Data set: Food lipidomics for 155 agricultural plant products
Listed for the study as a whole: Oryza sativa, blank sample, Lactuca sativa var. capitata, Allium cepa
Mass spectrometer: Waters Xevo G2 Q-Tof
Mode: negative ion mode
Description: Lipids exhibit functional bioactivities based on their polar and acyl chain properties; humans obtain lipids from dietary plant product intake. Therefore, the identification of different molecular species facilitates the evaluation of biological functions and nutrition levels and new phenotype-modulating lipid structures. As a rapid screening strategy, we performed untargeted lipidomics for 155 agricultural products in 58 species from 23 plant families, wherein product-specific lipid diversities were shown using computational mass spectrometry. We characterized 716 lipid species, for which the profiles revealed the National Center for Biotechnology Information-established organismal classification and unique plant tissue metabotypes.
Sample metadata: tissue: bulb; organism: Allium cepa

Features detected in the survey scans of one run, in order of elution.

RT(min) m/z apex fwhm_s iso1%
14.17 276.738 5.3e2 2 -
14.17 137.013 3.2e2 2 -
14.18 146.937 2.8e2 2 -
14.18 164.838 2.8e2 2 -
14.18 102.949 2.2e2 2 -
14.18 303.939 1.8e2 2 -
14.19 232.764 6.3e2 1 -
14.19 219.846 4.7e2 8 -
14.19 199.807 1.9e2 2 -
14.20 100.934 1.7e2 2 -
14.20 223.840 3.6e2 1 -
14.21 280.727 4.8e2 2 -
14.21 160.843 2.8e2 5 -
14.21 166.911 1.7e2 2 -
14.22 255.825 2.3e2 2 -
14.22 137.009 2.2e2 2 -
14.22 162.838 1.9e2 3 -
14.23 132.872 4.8e2 2 -
14.23 221.841 6.0e2 1 -
14.23 206.972 3.6e2 5 -
14.23 669.454 1.7e2 2 -
14.23 187.861 2.0e2 2 -
14.24 252.997 3.6e2 2 -
14.24 318.717 2.1e2 5 -
14.24 166.908 2.2e2 2 -
14.24 234.757 2.0e2 2 -
14.25 146.963 1.8e2 3 -
14.25 232.764 2.9e2 3 -
14.25 178.982 1.8e2 2 -
14.26 182.952 2.0e2 2 -
14.26 197.808 4.8e2 2 -
14.26 142.884 2.8e2 4 -
14.26 295.045 2.2e2 2 -
14.26 320.716 3.6e2 4 -
14.26 256.956 1.8e2 2 -
14.27 206.967 2.6e2 2 -
14.28 162.838 2.6e2 2 -
14.28 221.838 2.4e2 2 -
14.28 324.717 2.8e2 2 -
14.28 206.975 2.7e2 3 -
14.29 136.863 2.0e2 3 -
14.30 100.933 4.1e2 2 -
14.31 144.883 5.5e2 3 -
14.31 195.813 2.9e2 1 -
14.31 187.859 2.4e2 4 -
14.31 261.897 1.9e2 5 -
14.31 257.817 1.7e2 4 -
14.31 219.848 5.7e2 4 -
14.32 160.841 4.0e2 2 -
14.32 322.710 3.7e2 2 -
14.32 260.933 2.1e2 4 -
14.33 178.973 3.0e2 2 -
14.33 221.844 4.0e2 3 -
14.33 146.961 1.8e2 2 -
14.33 112.997 1.7e2 3 -
14.33 178.975 3.5e2 3 -
14.34 106.041 3.3e2 2 -
14.34 324.711 3.9e2 2 -
14.34 174.957 2.1e2 2 -
14.34 141.871 1.7e2 3 -
14.35 210.952 5.3e2 2 -
14.35 322.716 3.2e2 3 -
14.36 182.955 2.9e2 2 -
14.36 146.965 1.9e2 2 -
14.37 210.949 5.7e2 4 -
14.37 182.922 5.1e2 9 -
14.37 195.809 2.3e2 3 -
14.37 295.039 3.5e2 2 -
14.37 299.003 1.9e2 3 -
14.38 232.767 2.5e2 4 -
14.38 130.040 1.7e2 3 -
14.39 182.916 3.9e2 3 -
14.39 206.973 3.1e2 3 -
14.39 123.055 2.1e2 3 -
14.39 256.953 2.5e2 2 -
14.39 142.884 2.2e2 6 -
14.40 320.722 3.0e2 3 -
14.40 180.925 5.5e2 2 -
14.40 320.712 6.4e2 2 -
14.40 221.841 3.0e2 6 -
14.40 136.054 2.4e2 2 -
14.41 219.844 5.9e2 7 -
14.41 102.950 4.8e2 1 -
14.41 278.738 1.9e2 5 -
14.41 295.044 2.4e2 3 -
14.42 276.745 3.2e2 2 -
14.42 274.740 2.6e2 2 -
14.42 160.844 2.4e2 2 -
14.42 125.871 2.1e2 2 -
14.44 261.895 3.5e2 2 -
14.44 106.039 3.0e2 3 -
14.45 160.838 3.2e2 2 -
14.45 671.473 1.7e2 2 -
14.45 127.046 1.8e2 1 -
14.45 162.981 1.7e2 2 -
14.45 189.863 1.7e2 2 -
14.46 142.881 2.8e2 2 -
14.46 146.938 1.9e2 2 -
14.49 162.842 3.6e2 2 -
